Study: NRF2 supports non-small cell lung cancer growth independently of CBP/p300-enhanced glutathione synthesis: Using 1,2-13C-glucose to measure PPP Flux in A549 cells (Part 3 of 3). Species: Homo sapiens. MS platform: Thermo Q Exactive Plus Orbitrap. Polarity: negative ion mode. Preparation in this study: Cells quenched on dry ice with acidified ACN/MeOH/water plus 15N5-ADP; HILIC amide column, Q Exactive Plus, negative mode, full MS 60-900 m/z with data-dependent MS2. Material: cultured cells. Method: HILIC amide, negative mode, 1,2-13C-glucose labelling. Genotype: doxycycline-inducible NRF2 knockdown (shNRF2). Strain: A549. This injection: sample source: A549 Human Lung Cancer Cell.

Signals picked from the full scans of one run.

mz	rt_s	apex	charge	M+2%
116.071	353	8.9e5	-	-
114.055	354	1.5e6	-	-
134.894	354	3.4e5	-	-
91.030	354	1.1e6	-	-
142.019	354	9.0e5	-	-
115.003	355	4.3e6	-	-
82.953	355	3.1e6	-	-
119.016	355	1.2e6	-	-
61.987	355	4.9e6	-	-
88.039	355	4.1e6	-	-
61.017	355	5.0e6	-	-
119.034	355	4.8e5	-	-
168.989	356	3.2e6	-	-
133.008	356	4.0e5	-	-
133.063	357	4.4e5	1	-
82.953	357	3.3e6	-	-
155.001	357	4.8e6	-	-
194.905	357	4.7e6	-	-
133.009	358	4.2e5	-	-
61.987	358	4.8e6	-	-
133.063	359	4.2e5	-	-
88.987	359	2.9e6	-	-
78.958	359	1.4e6	-	-
141.019	359	3.4e5	-	-
112.050	360	2.3e6	-	-
154.946	361	1.2e6	-	-
96.968	361	4.8e6	-	-
88.039	361	3.8e6	-	-
117.009	361	6.3e5	-	-
133.008	361	3.9e5	-	-
132.963	361	3.6e5	-	-
119.016	361	1.3e6	-	-
90.046	361	3.4e5	-	-
82.953	361	3.3e6	-	-
88.039	362	3.8e6	-	-
117.009	362	5.1e5	-	-
82.953	363	3.0e6	-	-
119.034	363	6.2e5	-	-
133.062	364	3.7e5	-	-
96.968	364	4.3e6	-	-
116.927	364	4.0e6	-	-
134.046	364	1.9e6	-	-
91.030	364	1.2e6	-	-
112.050	365	2.1e6	-	-
119.034	365	5.1e5	-	-
133.019	365	4.4e5	-	-
88.039	365	4.2e6	-	-
115.003	365	3.5e6	-	-
135.029	365	1.2e6	-	-
272.883	365	9.4e5	-	-
132.963	366	3.6e5	1	-
117.009	366	4.7e5	-	-
119.034	366	5.3e5	-	-
119.016	366	1.2e6	1	-
134.046	367	1.8e6	-	-
142.019	367	8.6e5	-	-
61.017	367	5.0e6	-	-
117.009	367	4.8e5	-	-
116.071	368	8.7e5	-	-
155.001	368	5.1e6	-	-
82.953	368	3.3e6	-	-
136.023	368	1.0e6	-	-
114.055	368	1.4e6	-	-
96.968	369	4.3e6	-	-
165.018	370	1.2e6	-	-
82.953	370	3.4e6	-	-
119.034	370	5.3e5	-	-
305.023	371	3.4e5	-	-
116.006	371	3.5e5	-	-
130.086	371	1.9e6	-	-
96.968	372	4.2e6	-	-
119.016	372	1.2e6	-	-
136.023	372	9.1e5	-	-
119.034	373	4.5e5	-	-
130.086	373	1.9e6	-	-
117.009	373	4.8e5	-	-
112.050	373	2.1e6	-	-
88.039	374	3.8e6	-	-
82.953	374	3.5e6	-	-
134.046	376	1.8e6	-	-
119.016	376	1.1e6	1	-
136.023	376	8.5e5	-	-
82.953	376	3.7e6	-	-
88.039	376	3.6e6	-	-
82.953	377	3.6e6	-	-
112.050	377	2.1e6	-	-
130.086	377	1.8e6	-	-
78.958	377	1.1e6	-	-
96.968	377	4.0e6	-	-
88.039	377	3.7e6	-	-
115.003	377	2.9e6	-	-
89.023	378	2.5e6	-	-
88.039	378	3.7e6	-	-
82.953	378	3.6e6	-	-
115.003	378	2.8e6	-	-
89.023	379	2.5e6	-	-
134.046	379	1.9e6	-	-
78.958	380	9.9e5	-	-
155.001	380	4.5e6	-	-
82.953	380	3.8e6	-	-
115.003	380	2.8e6	-	-
119.016	380	1.1e6	1	-
96.968	381	3.7e6	-	-
136.023	381	8.5e5	-	-
84.950	381	1.4e6	-	-
88.039	382	3.6e6	-	-
82.953	383	3.7e6	-	-
88.039	384	3.8e6	-	-
82.953	384	3.7e6	-	-
114.055	384	1.4e6	-	-
119.034	384	5.1e5	-	-
134.046	384	1.7e6	-	-
119.016	384	1.2e6	-	-
155.001	384	4.5e6	-	-
96.968	384	3.7e6	-	-
78.958	384	9.5e5	-	-
94.979	384	8.3e5	-	-
89.023	385	2.5e6	-	-
116.071	386	7.7e5	-	-
96.968	386	3.7e6	-	-
130.086	386	1.9e6	-	-
88.039	386	3.6e6	-	-
119.034	386	5.0e5	-	-
134.046	387	1.7e6	-	-
96.968	387	3.5e6	-	-
136.023	388	6.4e5	-	-
168.989	389	3.1e6	-	-
155.001	389	4.8e6	-	-
96.968	390	3.4e6	-	-
119.016	390	1.2e6	-	-
135.029	390	8.3e5	-	-
119.034	391	5.5e5	-	-
136.023	391	5.7e5	-	-
88.039	392	3.7e6	-	-
96.968	392	3.3e6	-	-
112.050	393	2.0e6	-	-
119.016	394	1.1e6	-	-
121.028	394	6.3e5	-	-
136.023	394	5.8e5	-	-
61.017	394	5.3e6	-	-
82.953	394	4.0e6	-	-
88.039	394	3.5e6	-	-
119.034	394	5.4e5	-	-
112.984	394	4.9e5	-	-
119.016	396	1.1e6	-	-
119.034	396	5.5e5	-	-
61.017	396	5.3e6	-	-
119.034	397	5.3e5	-	-
119.016	398	1.1e6	-	-
136.023	398	4.9e5	-	-
134.046	398	1.8e6	-	-
119.016	399	1.1e6	-	-
134.046	400	1.7e6	-	-
142.019	400	8.4e5	-	-
227.005	400	3.4e5	-	-
154.946	400	1.8e6	-	-
119.034	400	5.2e5	-	-
115.003	401	1.6e6	-	-
134.017	401	2.3e6	-	-
89.023	401	2.3e6	-	-
129.055	401	5.5e5	-	-
88.039	401	3.4e6	-	-
96.968	401	3.0e6	-	-
250.981	401	3.6e5	-	-
232.924	402	1.1e6	-	-
119.016	402	1.1e6	-	-
82.953	402	3.9e6	-	-
61.017	404	4.9e6	-	-
96.968	404	2.8e6	-	-
61.017	404	5.3e6	-	-
134.046	404	1.8e6	-	-
136.023	404	3.5e5	-	-
166.983	405	6.0e5	-	-
96.968	406	2.8e6	-	-
112.050	406	1.9e6	-	-
119.034	406	4.4e5	-	-
82.953	407	4.1e6	-	-
88.039	408	3.3e6	-	-
119.016	408	1.1e6	-	-
119.034	409	5.3e5	-	-
84.950	410	1.5e6	-	-
286.912	410	5.6e5	-	-
114.055	411	1.3e6	-	-
88.039	411	3.5e6	-	-
112.050	412	2.1e6	-	-
117.928	412	8.7e5	-	-
114.933	412	3.9e5	-	-
96.968	413	2.3e6	-	-
61.017	414	5.3e6	-	-
88.039	414	3.3e6	-	-
89.023	414	2.0e6	-	-
117.928	414	8.0e5	-	-
119.034	414	4.9e5	-	-
114.055	415	1.3e6	-	-
184.009	415	1.1e6	-	-
112.050	415	1.9e6	-	-
61.017	416	5.2e6	-	-
82.953	416	3.1e6	-	-
189.007	416	6.2e5	-	-
236.992	416	5.4e5	-	-
202.026	417	4.6e6	-	-
187.009	417	4.3e6	-	-
379.004	417	6.1e5	-	-
343.037	418	1.4e6	1	32
119.016	418	1.0e6	-	-
61.017	419	5.1e6	-	-
96.968	419	2.0e6	-	-
159.014	419	3.7e5	-	-
112.050	420	1.9e6	-	-
61.987	420	5.0e6	-	-
134.046	420	1.7e6	-	-
188.009	420	4.8e5	-	-
114.055	421	1.3e6	-	-
119.016	421	9.9e5	-	-
88.039	421	3.3e6	-	-
119.034	421	4.2e5	-	-
204.026	422	4.0e5	-	-
82.953	424	3.3e6	-	-
283.029	424	1.4e6	-	-
119.034	425	4.9e5	-	-
61.017	426	5.2e6	-	-
88.039	426	3.4e6	-	-
61.987	426	5.3e6	-	-
119.016	426	9.5e5	-	-
117.928	426	8.6e5	-	-
129.055	427	4.6e5	-	-
142.019	428	7.3e5	-	-
119.034	428	4.1e5	-	-
96.968	428	2.1e6	-	-
117.928	430	8.2e5	-	-
61.017	431	5.3e6	-	-
91.030	431	9.2e5	-	-
119.016	431	8.9e5	-	-
142.019	432	7.8e5	-	-
119.034	432	4.3e5	-	-
135.020	432	3.5e5	-	-
112.050	434	1.9e6	-	-
89.023	434	2.1e6	-	-
96.968	434	2.0e6	-	-
119.034	434	3.9e5	-	-
135.020	435	3.5e5	-	-
91.030	435	1.0e6	-	-
61.017	436	4.9e6	-	-
133.013	436	2.6e6	-	-
112.050	436	2.1e6	-	-
119.034	436	4.3e5	-	-
135.020	437	3.8e5	-	-
119.016	437	9.7e5	-	-
119.034	438	4.9e5	-	-
96.968	438	2.0e6	-	-
119.016	438	9.5e5	1	-
133.013	439	2.7e6	-	-
89.023	439	1.7e6	-	-
88.039	439	3.4e6	-	-
96.968	440	2.0e6	-	-
61.987	441	5.2e6	-	-
117.928	442	7.1e5	-	-
135.020	442	5.1e5	-	-
82.953	442	4.1e6	-	-
119.034	442	4.9e5	-	-
119.034	443	4.3e5	-	-
119.034	445	4.4e5	-	-
82.953	445	4.1e6	-	-
133.013	446	3.5e6	-	-
119.034	446	4.5e5	-	-
88.039	447	3.1e6	-	-
88.039	448	3.1e6	-	-
96.968	448	2.0e6	-	-
133.013	448	3.8e6	-	-
134.046	448	1.7e6	-	-
119.016	448	9.6e5	-	-
88.039	449	3.1e6	-	-
135.020	449	6.0e5	-	-
96.968	451	2.0e6	-	-
142.019	451	8.1e5	-	-
119.034	452	5.1e5	-	-
82.953	453	4.1e6	-	-
112.050	453	1.8e6	-	-
114.055	454	1.3e6	-	-
119.034	454	4.8e5	-	-
82.953	456	4.1e6	-	-
88.039	456	3.2e6	-	-
112.050	456	1.8e6	-	-
82.953	457	4.1e6	-	-
112.050	457	1.8e6	-	-
119.016	457	9.6e5	-	-
119.034	457	4.6e5	-	-
61.017	458	5.3e6	-	-
61.017	459	5.1e6	-	-
135.020	459	6.7e5	-	-
133.013	459	4.2e6	-	-
88.039	460	3.0e6	-	-
119.034	460	4.6e5	-	-
133.013	461	4.5e6	-	-
88.039	461	3.1e6	-	-
116.927	461	4.6e6	-	-
112.050	461	1.9e6	-	-
114.055	461	1.2e6	-	-
61.017	461	5.2e6	-	-
134.046	463	1.6e6	-	-
61.987	464	5.1e6	-	-
116.927	464	4.7e6	-	-
88.039	464	3.2e6	-	-
119.034	464	4.9e5	-	-
112.050	464	1.8e6	-	-
91.030	464	1.0e6	-	-
135.020	464	6.5e5	-	-
61.017	465	4.9e6	-	-
61.987	466	4.9e6	-	-
88.039	467	3.1e6	-	-
84.950	467	1.5e6	-	-
61.017	467	4.9e6	-	-
135.020	467	7.6e5	-	-
112.050	468	1.7e6	-	-
119.034	468	4.9e5	-	-
142.019	468	8.0e5	-	-
135.020	468	7.5e5	-	-
111.019	468	7.2e5	-	-
134.017	469	5.1e5	-	-
96.968	470	1.8e6	-	-
61.987	471	4.8e6	-	-
133.013	471	4.7e6	-	-
119.034	471	4.5e5	-	-
116.927	472	4.6e6	-	-
82.953	472	4.0e6	-	-
88.039	472	3.0e6	-	-
134.046	472	1.6e6	-	-
96.968	474	1.8e6	-	-
133.013	474	4.5e6	-	-
112.050	474	1.7e6	-	-
91.030	474	1.0e6	-	-
61.987	475	4.8e6	-	-
119.034	476	5.0e5	-	-
88.039	476	2.8e6	-	-
61.017	476	5.2e6	-	-
88.039	479	2.8e6	-	-
142.019	479	8.4e5	-	-
135.020	479	6.5e5	-	-
61.017	479	5.1e6	-	-
116.927	479	4.3e6	-	-
82.953	479	4.0e6	-	-
168.989	479	2.8e6	-	-
61.017	481	5.3e6	-	-
114.055	481	1.1e6	-	-
134.046	481	1.6e6	-	-
61.987	482	4.7e6	-	-
134.046	482	1.6e6	-	-
88.039	483	2.8e6	-	-
88.039	484	2.8e6	-	-
112.050	484	1.6e6	-	-
155.001	485	4.3e6	-	-
119.016	485	1.0e6	-	-
82.953	486	4.0e6	-	-
112.050	486	1.6e6	-	-
61.017	486	4.9e6	-	-
123.901	487	5.2e5	-	-
96.968	487	1.7e6	-	-
119.034	487	5.3e5	-	-
61.017	487	5.3e6	-	-
88.039	487	2.8e6	-	-
112.050	487	1.7e6	-	-
112.050	489	1.6e6	-	-
91.030	490	9.8e5	-	-
61.017	491	5.3e6	-	-
202.987	491	4.6e5	-	-
135.020	491	6.7e5	-	-
61.987	492	4.4e6	-	-
119.034	492	5.4e5	-	-
116.927	493	3.9e6	-	-
119.016	493	9.6e5	1	-
82.953	494	3.8e6	-	-
61.017	494	5.3e6	-	-
88.039	494	2.7e6	-	-
61.987	495	4.5e6	-	-
61.987	496	4.2e6	-	-
116.927	496	3.8e6	-	-
112.050	496	1.6e6	-	-
135.020	496	6.8e5	-	-
119.016	497	9.0e5	-	-
116.927	497	3.6e6	-	-
82.953	497	4.0e6	-	-
96.968	498	1.8e6	-	-
119.016	498	9.2e5	-	-
119.034	498	5.1e5	-	-
115.003	498	5.0e5	-	-
61.017	499	5.2e6	-	-
82.953	501	4.0e6	-	-
61.017	501	5.2e6	-	-
119.016	501	9.6e5	-	-
88.039	502	2.5e6	-	-
82.953	502	4.1e6	-	-
61.017	503	5.0e6	-	-
135.020	503	6.9e5	-	-
116.927	504	4.0e6	-	-
89.023	504	2.1e6	-	-
142.019	504	7.6e5	-	-
82.953	504	4.2e6	-	-
130.086	504	1.1e6	-	-
119.016	504	9.5e5	1	-
61.017	505	5.3e6	-	-
